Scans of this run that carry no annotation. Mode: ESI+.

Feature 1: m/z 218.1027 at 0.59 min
m/e: 194.0640 166.0693 176.0816 165.0657 193.0606 218.1030 148.0588 201.0486 173.0540 190.0805 147.0552 201.0766 176.0541 175.0693 149.0710
relative abundance: 100 60 23 21 20 18 13 8 7 7 6 6 5 5 5

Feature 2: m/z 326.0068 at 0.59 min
m/e: 255.9901 296.9803 272.9690 326.0087 202.0847 100.0504 244.9741 284.0041 197.9548 226.9814 245.0902 309.0001 244.0828 238.9818 226.9629 254.9582
relative abundance: 100 54 35 25 20 16 16 10 10 9 9 9 7 6 4 4

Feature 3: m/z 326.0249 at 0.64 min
m/e: 255.9900 296.9802 272.9690 202.0846 100.0504 244.9742 284.0042 197.9547 226.9815 309.0001 245.0905 238.9821 244.0829 298.0117 226.9628
relative abundance: 100 52 34 20 17 15 10 10 9 9 9 6 6 5 5

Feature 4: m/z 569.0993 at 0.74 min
m/e: 246.0986 217.0719 229.0721 203.0926 324.0108 187.0498 253.9916
relative abundance: 100 12 11 9 7 7 4

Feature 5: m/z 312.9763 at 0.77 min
m/e: 312.9752 253.9826 60.0560 214.9636 252.9798 161.0584 285.9650 232.1142 134.0472 241.9749 173.0665 251.9589 189.0528 232.0593
relative abundance: 100 30 11 10 6 4 3 3 3 3 3 2 1 1

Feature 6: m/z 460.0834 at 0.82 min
m/e: 188.0816 205.1089 176.0819 236.1028 217.1080 218.0932 235.1189 181.1082 442.0713 376.0391 253.1289 424.0631 122.0713 162.0661 406.0511 146.0594 271.1399 127.0323 206.0926 323.1642 137.0818 164.0818 394.0491 151.0976
relative abundance: 100 21 20 19 17 17 16 15 12 11 11 9 7 6 6 6 6 5 5 5 5 5 4 4

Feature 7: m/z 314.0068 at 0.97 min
m/e: 60.0560 226.9636 254.9583 314.0062 254.9849 253.9823 173.0344 86.0348
relative abundance: 100 49 29 20 17 7 4 4

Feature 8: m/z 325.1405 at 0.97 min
m/e: 295.9850 271.9741 254.9951 243.9794 270.9709 294.9822 242.9762 203.0880 253.9636 253.9922 215.0926 246.0935
relative abundance: 100 46 23 21 16 12 11 9 8 6 6 4

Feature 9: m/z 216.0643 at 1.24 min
m/e: 216.0642 192.0528 146.0473 174.0659 174.0426 121.0157 107.0366 188.0923 118.0523 180.0162 199.0612 173.0821 148.0266
relative abundance: 100 65 39 11 6 5 4 4 4 4 3 3 3

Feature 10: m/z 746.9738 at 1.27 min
m/e: 324.0088 326.0070 202.0847 245.0908 308.9810 306.9830
relative abundance: 100 86 18 18 5 5

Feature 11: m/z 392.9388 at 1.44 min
m/e: 333.8908 60.0560 332.8877 312.0224 392.9385 252.9747 311.0147 61.0594 61.0531
relative abundance: 100 79 19 14 14 11 8 8 8

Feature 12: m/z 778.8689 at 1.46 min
m/e: 60.0560 330.8897 389.9379 328.8918 332.8875 387.9401 391.9359 309.0218 311.0193 310.0117 308.0140
relative abundance: 100 65 51 18 17 14 13 7 6 5 4

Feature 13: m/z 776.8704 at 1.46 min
m/e: 60.0560 328.8917 330.8897 387.9401 389.9380 309.0215 308.0134
relative abundance: 100 50 50 46 43 10 8

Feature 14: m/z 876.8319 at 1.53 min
m/e: 389.9379 60.0560 330.8893 387.9404 391.9366 328.8932 332.8868 309.0199 311.0214
relative abundance: 100 71 40 25 24 11 9 5 5

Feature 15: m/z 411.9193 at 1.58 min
m/e: 411.9197 289.9722 331.9926 329.9959 287.9730 352.8730 331.0038 314.9680 251.0770 313.9770 333.0003 250.0691 315.9778 91.8642 252.0847 58.9501
relative abundance: 100 53 50 38 34 14 12 11 11 11 9 7 7 7 6 5

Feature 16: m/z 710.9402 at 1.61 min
m/e: 60.0560 328.8914 387.9400 324.0091 309.0217 308.0141 245.0911 249.9733 202.0844 523.3279
relative abundance: 100 98 89 22 10 8 8 5 5 4

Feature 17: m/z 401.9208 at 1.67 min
m/e: 331.9026 372.8922 348.8822 401.9206 320.8861 279.9955 323.0000 344.8975 373.9255 331.8626 134.0709 201.0768
relative abundance: 100 46 37 21 18 11 7 5 5 5 5 5

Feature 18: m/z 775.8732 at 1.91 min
m/e: 60.0560 328.8912 387.9402 329.8950 388.9429 309.0208 310.0240 308.0131 61.0594 61.0530
relative abundance: 100 73 63 53 46 16 11 7 7 4

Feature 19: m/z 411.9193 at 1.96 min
m/e: 411.9201 329.9958 331.9940 289.9731 287.9738 352.8707 333.0026 251.0775 250.0690 315.9760 331.0045 252.0854 312.9684 166.0859 383.9973 346.3700 267.9889 118.0591 55.9699
relative abundance: 100 70 68 52 47 17 16 12 9 9 8 7 7 6 6 5 5 5 4

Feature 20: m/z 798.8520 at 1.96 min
m/e: 411.9196 409.9220 329.9952 429.9298 427.9315 287.9740 122.0713 330.9992 580.2143 331.9933 594.2384 580.3080
relative abundance: 100 95 14 13 12 11 7 5 4 4 4 4

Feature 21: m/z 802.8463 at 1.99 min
m/e: 411.9201 413.9183 331.9926 429.9299 431.9300 412.9242 289.9714 551.1495 606.4845 744.3207
relative abundance: 100 84 13 11 8 6 5 5 4 4

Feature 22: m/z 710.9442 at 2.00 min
m/e: 328.8914 60.0561 387.9398 324.0085 309.0220 308.0133 202.0849 245.0913 628.1912 212.0510 547.7255
relative abundance: 100 98 81 20 13 8 5 5 4 4 4

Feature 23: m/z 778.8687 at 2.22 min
m/e: 60.0560 389.9379 330.8896 328.8917 332.8873 391.9358 387.9400 311.0199 309.0217 308.0143 310.0120
relative abundance: 100 73 70 18 18 17 17 7 7 6 6

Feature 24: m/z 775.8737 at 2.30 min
m/e: 60.0560 328.8920 329.8947 388.9427 387.9400 309.0211 310.0247 308.0140 387.9868
relative abundance: 100 70 50 50 49 13 8 6 4

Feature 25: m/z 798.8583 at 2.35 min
m/e: 409.9217 411.9206 427.9299 329.9962 429.9346 60.0560 391.9353 332.8893 525.0184 632.4399 355.9108 199.9792 60.0439 59.0582
relative abundance: 100 97 14 13 9 8 7 6 6 6 5 5 4 4

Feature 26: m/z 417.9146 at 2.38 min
m/e: 371.9088 293.9984 417.9143 60.0560 374.9089 357.8821 292.9901 263.9879 249.9839 329.8863 328.9030 338.9968 250.9681
relative abundance: 100 78 59 10 10 9 8 8 6 5 4 4 4

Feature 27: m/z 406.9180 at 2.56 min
m/e: 282.9962 326.0017 406.9178 202.0803 228.0595 245.0860 281.9919 308.9746 347.8701 296.9742 201.0764 389.8913
relative abundance: 100 60 50 43 35 24 18 8 8 6 6 6

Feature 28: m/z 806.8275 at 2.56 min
m/e: 403.9174 279.9954 281.9932 324.9989 323.0013 405.9150 401.9193 244.0829 201.0769 227.0562
relative abundance: 100 43 43 29 27 25 25 21 20 19

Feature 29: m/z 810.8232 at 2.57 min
m/e: 405.9152 281.9933 324.9991 201.0767 244.0826 227.0560 307.9711
relative abundance: 100 55 34 14 13 12 4

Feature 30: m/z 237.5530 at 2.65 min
m/e: 171.9390 228.2033 148.0867 83.0366 165.0770 191.0919 122.0712
relative abundance: 100 22 8 7 5 5 4

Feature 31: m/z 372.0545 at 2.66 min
m/e: 201.1231 372.0550 186.0997 150.0786 165.1021 155.0814
relative abundance: 100 43 21 6 6 4

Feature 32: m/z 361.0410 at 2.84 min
m/e: 188.1111 361.0404 187.1075 142.1058 141.1021
relative abundance: 100 81 65 7 6

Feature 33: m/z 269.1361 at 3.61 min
m/e: 269.1359 251.8477 225.8685 146.9501 144.9521 210.1851 252.2077 252.2684 197.1149 224.2371 212.2375 86.0965 209.2010
relative abundance: 100 36 11 10 9 6 4 4 2 2 2 2 1

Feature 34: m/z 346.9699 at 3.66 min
m/e: 249.8499 266.8762 214.0348 174.0714 167.0639 166.0625 153.0607 94.0285 144.9520 175.0767 223.8703 148.0743 122.0710 201.0883 221.8550 342.0359
relative abundance: 100 29 27 17 15 13 11 9 9 7 6 6 5 4 4 4

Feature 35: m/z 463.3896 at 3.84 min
m/e: 463.3861 140.1432 72.0810 445.3781 148.0868 69.0702 324.2892 378.3373 70.0654 222.1849 81.0700 427.3676 160.0869 122.0713
relative abundance: 100 45 28 20 10 8 5 4 3 3 2 2 2 2

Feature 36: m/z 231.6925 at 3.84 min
m/e: 223.1930 209.1955 58.0656 224.2010 210.1854 208.2060 96.0807 222.1848
relative abundance: 100 80 20 11 7 6 5 4

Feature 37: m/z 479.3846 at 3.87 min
m/e: 174.1489 84.0809 443.3630 461.3737 121.0634 140.1433 360.3260 138.0665 72.0812 137.0821 154.0976 156.1383 89.0597 212.0486 147.1170 166.0976 69.0701 136.0866 120.0556 425.3506 133.0860 107.0855 86.0966 70.0655 105.0695 200.0484
relative abundance: 100 40 27 27 18 17 14 14 12 12 9 9 8 8 6 6 5 5 5 5 5 4 4 4 4 4

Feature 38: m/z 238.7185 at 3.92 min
m/e: 230.2008 216.2035 173.9371 58.0656 208.2059 224.2007
relative abundance: 100 76 10 10 6 5

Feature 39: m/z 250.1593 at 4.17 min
m/e: 250.1590 248.1434 221.8550 160.9470 115.0634 241.2313 194.8438 188.9415 157.9234 81.0699 206.1903
relative abundance: 100 13 4 2 2 1 1 1 1 1 1

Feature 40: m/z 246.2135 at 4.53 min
m/e: 237.2085 246.2141 223.2111 187.0499 217.0719 203.0924 229.0718 193.0605
relative abundance: 100 95 81 18 17 14 12 10

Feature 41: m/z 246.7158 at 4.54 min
m/e: 237.2085 223.2110 238.2123 124.0868 196.1693 70.0653 208.2057
relative abundance: 100 85 6 6 5 5 4

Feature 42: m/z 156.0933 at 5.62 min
m/e: 156.0932 141.0697 72.9375 114.9656 113.9635
relative abundance: 100 58 5 4 4

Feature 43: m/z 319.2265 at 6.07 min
m/e: 319.2246 301.2169 67.0547 81.0700 287.1622 95.0854 93.0697 105.0699 119.0854 79.0545 283.2061 217.1591 69.0702 131.0854 107.0856 149.0960 147.0802 91.0542 129.0706 121.0646 145.1013 213.1280 117.0698 171.1167 191.1412 161.0966 151.1114 144.0031
relative abundance: 100 26 22 21 19 19 19 16 16 16 15 13 13 12 12 11 10 10 8 8 8 8 7 7 7 7 7 6

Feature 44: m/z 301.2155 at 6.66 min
m/e: 301.2137 141.1269 99.0803 71.0859 169.1010 239.1794 199.1119 185.1322 155.0852 187.1121 131.0853 164.9199 129.0699 283.2048 67.0544 121.1012 133.1012 143.0854 181.1016 55.0546 145.1019 157.1008 91.0541 81.0702 147.0812 117.0700 79.0545 159.1170
relative abundance: 100 35 25 23 13 11 11 10 10 9 9 8 8 8 8 7 7 7 6 6 6 5 5 5 5 5 5 5

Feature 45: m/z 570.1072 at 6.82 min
m/e: 328.8918 60.0560 387.9396 308.0157 291.9955 242.2218 510.2847 86.0960 264.8414 328.1764 448.3560 68.9197 349.9870 247.7968 88.0461
relative abundance: 100 46 44 26 13 10 10 6 6 5 5 5 5 5 5

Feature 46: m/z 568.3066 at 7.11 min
m/e: 508.2845 288.0663 568.3038 289.0759 262.0491
relative abundance: 100 54 12 8 5

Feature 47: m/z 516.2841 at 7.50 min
m/e: 516.2840 257.1031 135.0665 341.1353 219.0975 84.0746 409.0380 340.7452 94.0673
relative abundance: 100 36 28 13 6 6 6 6 5

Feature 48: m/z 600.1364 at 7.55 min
m/e: 330.8896 389.9375 60.0560 310.0123 308.0125 293.9929 270.2542 291.9963 592.3381 332.2003 284.0294 328.8940 111.9234
relative abundance: 100 54 45 13 12 10 9 8 6 5 5 5 4

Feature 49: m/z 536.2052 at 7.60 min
m/e: 326.0074 458.3013 474.3318 476.3155 392.3292 238.0838 492.3422 216.1018 174.9389 292.9557 280.1078 261.7511 296.9834
relative abundance: 100 88 30 27 20 17 17 15 14 13 13 12 12

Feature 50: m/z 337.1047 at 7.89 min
m/e: 64.9778 337.1043 200.9512 198.2183 109.1210 65.0280
relative abundance: 100 86 19 6 6 5

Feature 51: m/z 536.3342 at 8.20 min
m/e: 536.3325 458.3060 474.3335 476.3097 392.3341 327.2036 293.7144 93.0185 145.1546
relative abundance: 100 32 14 12 9 7 7 7 7

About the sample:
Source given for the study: environmental samples
Mass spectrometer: Q Exactive
Sample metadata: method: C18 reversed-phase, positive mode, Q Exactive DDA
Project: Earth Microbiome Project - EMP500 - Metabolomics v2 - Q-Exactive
